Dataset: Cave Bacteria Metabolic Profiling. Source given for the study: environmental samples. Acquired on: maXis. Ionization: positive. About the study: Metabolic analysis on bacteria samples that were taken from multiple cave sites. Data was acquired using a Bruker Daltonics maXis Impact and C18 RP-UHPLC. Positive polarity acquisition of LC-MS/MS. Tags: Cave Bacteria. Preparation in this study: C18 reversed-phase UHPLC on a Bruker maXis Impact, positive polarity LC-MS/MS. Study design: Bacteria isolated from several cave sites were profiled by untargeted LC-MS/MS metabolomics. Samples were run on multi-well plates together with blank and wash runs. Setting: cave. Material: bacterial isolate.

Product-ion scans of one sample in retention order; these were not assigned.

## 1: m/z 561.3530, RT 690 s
Mass,Abundance (%)
128.151,9.4
130.159,16.6
200.237,27.5
201.240,13.5
256.295,34.4
270.312,61.4
271.314,27.4
272.322,13.0
495.830,15.1
561.355,100.0

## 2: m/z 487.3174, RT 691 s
Mass,Abundance (%)
130.163,10.5
144.174,7.9
200.236,100.0
201.239,27.9
228.259,5.4
256.297,9.3
270.312,19.4
271.321,8.7
298.339,7.1
487.316,75.8

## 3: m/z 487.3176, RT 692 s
Mass,Abundance (%)
139.116,4.4
144.171,8.5
200.235,100.0
201.240,11.1
256.294,10.6
259.003,4.4
270.314,8.2
271.324,4.7
485.420,5.2
487.318,58.2

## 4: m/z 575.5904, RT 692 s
Mass,Abundance (%)
131.909,4.1
186.218,5.7
200.235,17.2
228.266,11.4
229.270,6.3
270.312,100.0
271.318,16.2
272.323,3.5
298.348,5.1
379.884,3.6

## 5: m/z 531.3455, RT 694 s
Mass,Abundance (%)
186.221,13.8
200.236,53.5
201.245,8.4
242.280,10.9
256.295,32.9
270.314,100.0
271.314,33.6
298.344,35.3
299.341,12.4
531.345,64.4

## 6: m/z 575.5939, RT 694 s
Mass,Abundance (%)
200.234,9.6
201.242,4.4
228.267,12.4
232.210,2.8
270.311,100.0
271.314,26.7
272.318,4.1
272.977,3.3
288.817,3.0
547.407,2.9

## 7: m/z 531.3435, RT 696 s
Mass,Abundance (%)
186.219,10.8
187.224,6.0
200.236,29.1
201.235,5.0
256.296,14.0
257.301,6.0
270.312,100.0
271.317,24.7
298.346,22.2
531.345,36.5

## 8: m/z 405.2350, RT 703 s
Mass,Abundance (%)
129.143,5.5
130.158,100.0
131.162,18.3
144.171,8.7
172.208,14.0
173.210,10.3
200.046,5.3
200.234,39.2
242.285,10.2
270.308,5.6

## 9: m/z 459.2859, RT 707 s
Mass,Abundance (%)
107.084,3.0
144.181,2.9
186.221,4.4
200.111,3.1
200.236,100.0
201.237,7.0
228.267,6.5
269.876,3.1
270.315,14.9
459.283,19.4

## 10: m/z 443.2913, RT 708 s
Mass,Abundance (%)
63.054,9.8
90.976,7.3
135.113,8.6
158.980,7.6
180.880,8.0
200.234,77.2
202.237,13.8
273.108,10.1
308.127,7.6
443.291,100.0

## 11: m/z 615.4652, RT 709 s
Mass,Abundance (%)
152.109,2.0
200.235,10.0
252.205,2.3
270.313,100.0
271.315,16.4
272.320,3.4

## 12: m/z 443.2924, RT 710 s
Mass,Abundance (%)
86.879,9.2
148.064,8.0
172.213,22.8
200.235,100.0
201.239,15.7
202.067,7.9
282.728,10.4
397.301,9.1
415.151,8.7
443.290,87.4

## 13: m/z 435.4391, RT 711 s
Mass,Abundance (%)
200.236,100.0
201.240,11.5
270.312,11.6

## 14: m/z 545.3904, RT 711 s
Mass,Abundance (%)
200.236,100.0
201.238,13.4
270.312,17.4
271.315,5.0

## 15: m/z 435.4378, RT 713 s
Mass,Abundance (%)
200.236,100.0
201.239,13.7
270.312,12.8
271.316,2.3

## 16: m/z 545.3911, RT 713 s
Mass,Abundance (%)
200.236,100.0
201.239,15.7
270.312,16.8
271.318,3.1

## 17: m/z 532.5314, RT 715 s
Mass,Abundance (%)
186.222,4.1
200.236,28.1
201.238,4.8
228.265,3.9
256.297,16.3
269.970,3.5
270.313,100.0
271.316,18.1
298.346,24.4
299.354,4.4

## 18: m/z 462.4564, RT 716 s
Mass,Abundance (%)
116.143,2.8
200.236,100.0
201.238,14.4
202.244,2.7
228.266,10.2
270.312,11.5
271.318,4.2
298.349,3.2
460.292,2.7

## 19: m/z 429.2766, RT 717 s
Mass,Abundance (%)
101.058,14.8
116.155,15.7
161.004,14.0
171.048,13.8
181.040,19.4
200.234,31.2
201.237,22.1
363.866,14.0
427.299,14.0
429.276,100.0

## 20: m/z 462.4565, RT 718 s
Mass,Abundance (%)
116.142,3.0
200.236,100.0
201.239,19.4
202.241,2.7
228.266,7.2
256.296,2.5
270.312,11.0
271.313,5.7
459.282,2.7

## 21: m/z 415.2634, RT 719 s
Mass,Abundance (%)
128.137,10.6
131.161,6.4
144.171,6.0
145.027,6.0
157.957,6.0
189.076,7.6
198.206,5.7
200.235,100.0
201.239,7.5
415.259,11.3

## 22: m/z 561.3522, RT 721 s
Mass,Abundance (%)
130.043,14.0
164.121,13.5
200.237,39.2
207.257,13.8
214.212,13.8
256.294,22.2
270.315,100.0
298.341,13.3
495.815,13.8
561.355,63.0

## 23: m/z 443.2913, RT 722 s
Mass,Abundance (%)
116.148,7.6
172.207,6.6
185.015,6.0
200.236,62.3
202.245,6.4
219.085,6.1
228.261,6.6
284.113,6.8
441.205,9.1
443.292,100.0

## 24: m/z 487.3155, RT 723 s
Mass,Abundance (%)
144.173,10.8
151.156,3.9
200.236,100.0
201.237,23.3
228.266,4.1
256.297,4.5
270.311,12.4
271.307,4.2
298.344,3.8
487.318,77.1

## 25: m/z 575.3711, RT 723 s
Mass,Abundance (%)
116.143,5.5
187.238,4.8
200.235,23.5
228.267,24.7
229.272,8.2
270.313,100.0
271.314,22.0
298.352,5.7
572.295,4.7
575.368,22.8

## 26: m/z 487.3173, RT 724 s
Mass,Abundance (%)
116.144,4.4
130.158,4.1
144.170,11.0
200.235,100.0
201.240,16.2
214.243,4.8
256.295,8.3
270.311,11.5
271.316,6.6
487.317,36.1

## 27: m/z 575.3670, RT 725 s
Mass,Abundance (%)
100.080,5.7
186.219,5.5
200.235,25.6
228.263,27.6
229.267,9.2
242.282,5.9
270.313,100.0
271.317,21.2
272.318,6.9
575.370,33.6

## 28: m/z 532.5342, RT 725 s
Mass,Abundance (%)
186.223,3.3
200.237,20.3
201.241,4.7
228.268,3.3
256.295,8.6
257.299,4.4
270.313,100.0
271.316,13.9
273.907,2.7
298.344,13.5

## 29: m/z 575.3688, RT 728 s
Mass,Abundance (%)
186.217,8.4
200.233,30.8
228.267,36.8
242.283,7.5
270.313,100.0
271.317,25.5
272.315,8.1
298.339,8.1
299.344,7.4
575.368,37.9

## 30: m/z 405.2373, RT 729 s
Mass,Abundance (%)
107.056,6.6
128.101,6.7
130.158,100.0
131.161,7.2
172.203,10.2
186.214,6.2
200.235,46.4
201.237,7.6
270.309,7.5
403.228,7.4

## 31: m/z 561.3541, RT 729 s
Mass,Abundance (%)
130.156,32.7
186.217,18.5
200.236,46.8
201.253,17.5
256.291,15.3
270.309,55.4
271.315,46.8
298.335,32.2
298.359,18.5
561.350,100.0

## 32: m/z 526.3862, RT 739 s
Mass,Abundance (%)
130.153,10.1
184.205,11.7
200.235,100.0
201.242,19.5
256.296,12.8
258.919,10.4
269.801,9.9
270.307,35.5
307.050,10.2
317.815,10.2

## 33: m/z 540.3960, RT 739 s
Mass,Abundance (%)
128.158,15.1
200.236,100.0
201.240,21.8
215.064,11.5
247.242,12.3
247.965,12.3
270.314,40.7
271.312,12.2
346.700,12.3
459.797,12.6

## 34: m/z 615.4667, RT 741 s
Mass,Abundance (%)
186.221,4.0
200.236,16.0
201.241,3.1
270.313,100.0
271.316,18.5
272.317,2.3

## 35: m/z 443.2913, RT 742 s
Mass,Abundance (%)
53.906,12.9
130.152,19.4
172.203,15.2
200.236,87.3
201.240,23.2
202.241,17.1
228.264,12.0
318.191,11.6
432.224,12.2
443.294,100.0

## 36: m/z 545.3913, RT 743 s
Mass,Abundance (%)
200.236,100.0
201.238,18.2
270.313,12.7
271.317,4.4

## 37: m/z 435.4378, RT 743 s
Mass,Abundance (%)
116.141,3.6
200.236,100.0
201.239,14.8
270.312,10.4
271.316,2.3

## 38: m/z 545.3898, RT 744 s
Mass,Abundance (%)
200.236,100.0
201.240,16.6
270.312,13.5
271.317,2.5

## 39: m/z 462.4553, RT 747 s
Mass,Abundance (%)
116.144,5.5
200.236,100.0
201.240,19.1
228.267,7.8
242.282,2.6
270.314,13.5
271.321,3.3

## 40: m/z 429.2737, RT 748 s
Mass,Abundance (%)
128.142,8.6
144.170,9.1
155.107,8.1
200.233,34.7
201.236,13.5
222.802,8.6
259.089,7.6
270.312,9.7
343.204,9.4
429.276,100.0

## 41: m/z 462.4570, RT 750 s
Mass,Abundance (%)
116.146,3.4
200.235,100.0
201.239,13.6
228.268,4.4
270.312,10.8
271.315,2.1

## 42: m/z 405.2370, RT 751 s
Mass,Abundance (%)
107.938,4.7
128.137,7.6
130.159,100.0
131.161,14.6
145.178,6.2
200.236,33.8
201.238,6.7
212.237,5.3
242.276,7.7
270.309,10.8

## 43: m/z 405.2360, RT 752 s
Mass,Abundance (%)
118.852,8.3
128.141,11.6
130.111,5.7
130.159,100.0
131.162,7.9
132.171,10.5
187.233,7.3
200.237,35.3
201.239,6.9
270.314,8.8

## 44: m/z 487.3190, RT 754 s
Mass,Abundance (%)
130.164,3.9
144.174,3.7
172.207,3.7
200.235,100.0
201.240,27.6
228.268,5.7
256.305,3.7
270.312,27.9
271.316,5.3
487.316,52.2

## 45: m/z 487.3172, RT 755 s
Mass,Abundance (%)
81.930,4.7
144.173,8.7
199.120,3.6
200.236,100.0
201.239,21.1
228.263,8.4
242.284,3.9
270.313,18.6
271.323,4.8
487.317,46.8

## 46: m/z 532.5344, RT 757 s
Mass,Abundance (%)
186.223,4.8
200.235,19.2
201.237,4.2
242.287,3.3
256.296,7.5
257.300,5.2
270.314,100.0
271.316,26.9
298.340,4.6
299.344,5.8

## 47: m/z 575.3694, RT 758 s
Mass,Abundance (%)
116.146,8.0
200.236,30.8
204.189,6.5
228.267,51.7
242.282,8.1
257.300,6.6
270.313,100.0
271.318,19.8
298.342,15.0
575.370,37.9

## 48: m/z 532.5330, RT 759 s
Mass,Abundance (%)
186.216,4.7
199.089,2.3
200.238,14.0
201.237,3.4
256.294,4.6
257.301,3.5
270.313,100.0
271.314,16.3
298.341,8.0
299.342,2.8

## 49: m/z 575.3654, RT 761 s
Mass,Abundance (%)
77.892,8.9
200.236,33.2
201.237,23.4
228.264,51.6
242.279,10.4
270.312,100.0
271.320,41.2
298.353,17.1
300.347,9.5
575.369,50.6

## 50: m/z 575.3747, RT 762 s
Mass,Abundance (%)
56.081,6.5
188.940,7.7
200.235,49.3
228.267,53.4
270.310,100.0
271.313,41.2
298.343,18.0
323.192,8.0
477.321,6.6
575.368,56.9

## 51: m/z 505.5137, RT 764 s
Mass,Abundance (%)
200.236,14.1
201.239,3.2
242.281,3.5
243.283,2.0
270.312,100.0
271.315,19.8
272.321,2.5
437.177,2.7
503.314,5.2

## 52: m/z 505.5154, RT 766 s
Mass,Abundance (%)
186.217,2.3
200.235,14.7
228.268,2.3
242.279,4.6
270.312,100.0
271.315,17.1
272.323,2.2
503.313,2.5

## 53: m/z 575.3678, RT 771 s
Mass,Abundance (%)
116.149,6.6
200.235,41.0
201.241,5.9
228.267,54.6
242.282,5.6
270.314,100.0
271.315,34.4
298.341,8.8
299.335,6.1
575.366,69.3

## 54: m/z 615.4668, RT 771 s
Mass,Abundance (%)
200.237,10.6
270.312,100.0
271.315,20.9

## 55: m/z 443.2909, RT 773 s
Mass,Abundance (%)
130.154,8.2
159.191,8.8
180.821,9.4
200.235,24.3
220.125,6.8
228.274,9.0
270.309,9.4
297.148,9.5
419.736,7.3
443.292,100.0

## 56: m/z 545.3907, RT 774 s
Mass,Abundance (%)
200.236,100.0
201.239,16.5
270.313,14.5
271.316,3.2

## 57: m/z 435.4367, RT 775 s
Mass,Abundance (%)
116.142,2.9
200.236,100.0
201.239,20.2
242.280,3.3
270.312,11.1

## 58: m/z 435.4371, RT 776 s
Mass,Abundance (%)
116.142,4.8
200.236,100.0
201.239,13.7
270.313,14.5
271.317,2.5

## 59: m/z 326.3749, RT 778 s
Mass,Abundance (%)
214.253,22.2
215.250,15.0
215.887,14.0
217.886,16.2
220.868,20.8
230.855,14.6
233.899,12.4
243.878,14.3
262.888,11.4
326.375,100.0

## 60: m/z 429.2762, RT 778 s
Mass,Abundance (%)
107.084,9.6
131.986,7.9
132.139,11.5
162.998,8.6
174.991,10.7
190.089,8.5
200.233,17.5
201.236,11.7
387.226,9.1
429.276,100.0

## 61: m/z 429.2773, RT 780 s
Mass,Abundance (%)
144.168,6.3
158.192,5.7
179.154,5.7
200.236,21.9
202.042,5.4
228.268,5.9
237.054,7.0
331.217,6.0
343.211,6.0
429.275,100.0

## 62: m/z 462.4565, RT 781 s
Mass,Abundance (%)
200.236,100.0
201.238,13.7
270.313,10.4
271.314,2.8
460.297,2.3

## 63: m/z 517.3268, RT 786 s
Mass,Abundance (%)
172.201,11.5
200.235,56.8
201.237,12.7
242.281,52.2
256.301,30.1
257.300,11.3
270.311,22.9
271.316,13.5
284.324,14.7
517.324,100.0

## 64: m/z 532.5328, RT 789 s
Mass,Abundance (%)
186.224,4.1
200.234,20.6
201.241,3.8
242.278,4.9
256.298,6.0
257.299,2.7
270.313,100.0
271.315,21.5
272.320,3.6
298.340,4.8

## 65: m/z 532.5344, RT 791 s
Mass,Abundance (%)
186.223,3.2
200.236,13.5
201.241,5.5
256.297,5.1
257.305,3.3
258.299,2.4
270.312,100.0
271.316,21.6
272.317,3.0
298.344,3.8

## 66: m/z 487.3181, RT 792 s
Mass,Abundance (%)
144.175,14.6
145.180,5.8
200.236,100.0
201.238,12.5
202.235,5.5
214.249,4.7
228.267,7.7
242.285,6.8
270.312,21.1
487.316,46.2

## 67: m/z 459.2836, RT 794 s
Mass,Abundance (%)
116.144,2.2
186.220,2.4
200.236,100.0
201.238,7.2
243.289,2.5
270.314,18.4
457.345,2.6
459.287,13.6

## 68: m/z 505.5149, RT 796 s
Mass,Abundance (%)
186.221,3.1
200.235,12.2
228.267,3.1
242.280,11.1
243.286,2.3
270.312,100.0
271.318,20.5
272.321,2.6
503.313,4.7

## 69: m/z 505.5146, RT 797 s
Mass,Abundance (%)
186.223,4.1
200.235,20.1
201.237,3.6
242.284,7.9
243.284,2.6
270.153,2.3
270.313,100.0
271.318,24.4
503.314,5.7
503.399,4.0

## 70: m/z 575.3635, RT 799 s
Mass,Abundance (%)
144.179,7.2
200.234,32.3
209.012,7.2
228.265,42.3
229.266,9.6
242.280,9.5
270.311,100.0
271.314,28.9
298.347,14.8
575.367,45.7

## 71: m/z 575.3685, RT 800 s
Mass,Abundance (%)
194.061,8.1
200.237,59.5
228.267,43.1
242.281,19.0
270.310,100.0
271.314,19.4
298.337,19.0
299.345,11.5
502.770,8.1
575.367,69.1

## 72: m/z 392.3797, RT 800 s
Mass,Abundance (%)
116.143,10.5
130.156,6.8
162.151,3.9
178.232,3.4
197.764,3.2
198.935,3.0
200.236,100.0
201.238,19.1
270.310,4.6
390.249,3.3

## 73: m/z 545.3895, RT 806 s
Mass,Abundance (%)
200.236,100.0
201.239,17.6
270.312,10.8
271.317,3.2

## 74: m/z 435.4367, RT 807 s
Mass,Abundance (%)
130.160,2.3
200.235,100.0
201.238,11.9
242.284,2.1
270.312,16.5

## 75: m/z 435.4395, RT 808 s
Mass,Abundance (%)
116.143,2.3
172.205,2.5
200.235,100.0
201.236,14.4
242.281,3.4
270.312,11.8

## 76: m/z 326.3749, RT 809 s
Mass,Abundance (%)
99.974,13.1
102.127,14.0
214.249,48.8
215.257,19.4
220.867,15.4
228.893,15.7
239.878,13.4
243.885,16.3
247.893,13.3
326.377,100.0

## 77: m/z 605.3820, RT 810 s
Mass,Abundance (%)
145.120,18.8
200.237,39.6
201.240,18.0
256.298,36.5
257.303,26.2
270.312,100.0
271.315,56.1
347.074,17.2
523.263,18.8
605.377,74.6

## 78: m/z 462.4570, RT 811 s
Mass,Abundance (%)
116.141,3.2
200.236,100.0
201.238,15.7
270.312,11.8
271.319,2.9

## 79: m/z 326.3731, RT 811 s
Mass,Abundance (%)
102.128,14.8
116.968,27.4
140.981,13.5
200.238,24.4
210.882,18.9
214.250,66.6
220.870,16.3
233.902,18.8
237.905,13.1
326.373,100.0

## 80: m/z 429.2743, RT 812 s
Mass,Abundance (%)
144.177,10.1
200.234,22.4
201.237,8.9
219.135,6.2
239.075,6.7
291.196,7.6
293.208,6.1
363.896,9.1
384.286,6.6
429.274,100.0

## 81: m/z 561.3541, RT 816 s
Mass,Abundance (%)
200.231,45.0
201.241,31.4
228.261,29.6
256.299,26.3
270.313,91.6
271.320,22.2
272.320,16.0
298.339,35.1
559.387,13.2
561.355,100.0

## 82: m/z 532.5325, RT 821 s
Mass,Abundance (%)
184.202,2.3
186.220,4.3
187.222,2.1
200.235,17.6
201.238,2.4
242.282,4.8
256.297,5.5
270.312,100.0
271.315,23.1
298.343,3.8

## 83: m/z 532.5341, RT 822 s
Mass,Abundance (%)
186.222,3.8
200.234,15.8
201.242,2.1
242.284,2.7
256.298,6.5
257.302,2.1
270.313,100.0
271.316,18.7
272.320,2.3

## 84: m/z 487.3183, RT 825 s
Mass,Abundance (%)
116.140,5.0
130.161,3.9
144.174,9.5
146.118,3.9
200.236,100.0
201.238,17.6
228.267,14.6
270.311,19.4
271.316,8.5
487.321,41.7

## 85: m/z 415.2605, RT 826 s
Mass,Abundance (%)
116.144,9.8
121.899,6.0
130.155,15.7
144.184,6.1
200.235,100.0
201.242,9.6
234.983,6.0
276.883,6.2
290.169,5.7
415.262,36.3

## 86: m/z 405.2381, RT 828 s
Mass,Abundance (%)
92.926,5.7
127.951,7.1
130.021,5.8
130.158,100.0
131.162,25.4
141.175,5.9
142.055,5.9
186.217,5.9
188.085,5.7
200.237,37.0

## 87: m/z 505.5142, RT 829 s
Mass,Abundance (%)
186.220,4.6
200.236,23.0
201.238,6.8
228.262,10.7
242.286,15.6
243.287,6.0
270.312,100.0
271.314,28.4
503.315,6.9
503.403,4.2

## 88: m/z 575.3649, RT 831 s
Mass,Abundance (%)
116.146,10.8
200.236,51.1
201.240,19.7
224.973,10.8
228.266,63.9
242.280,19.5
270.314,100.0
271.317,54.1
272.325,10.9
575.370,99.1

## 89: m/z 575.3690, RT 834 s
Mass,Abundance (%)
144.173,13.0
147.892,11.6
200.234,68.8
228.265,99.7
229.269,14.9
242.283,13.7
270.312,100.0
271.313,38.4
298.344,23.5
575.370,46.4

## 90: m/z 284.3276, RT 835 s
Mass,Abundance (%)
115.962,11.3
117.955,12.6
186.220,99.9
192.873,23.1
200.230,24.2
202.867,10.9
210.882,19.6
220.870,13.6
230.865,16.0
284.327,100.0

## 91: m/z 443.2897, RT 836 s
Mass,Abundance (%)
116.050,10.9
116.144,15.2
124.882,9.6
144.148,9.9
200.235,82.7
201.239,23.2
204.246,9.5
215.035,9.3
270.322,9.7
443.293,100.0

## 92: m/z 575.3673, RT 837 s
Mass,Abundance (%)
200.236,24.5
201.237,3.9
228.265,21.1
230.275,3.5
242.283,3.6
243.285,3.6
270.313,100.0
271.316,21.6
272.326,3.4
575.367,20.3

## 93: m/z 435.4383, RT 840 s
Mass,Abundance (%)
116.142,2.1
200.236,100.0
201.239,13.6
270.313,10.3
271.316,2.9

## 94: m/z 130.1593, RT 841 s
Mass,Abundance (%)
90.872,11.1
98.961,7.9
115.962,5.1
116.970,8.3
128.140,10.9
130.157,100.0
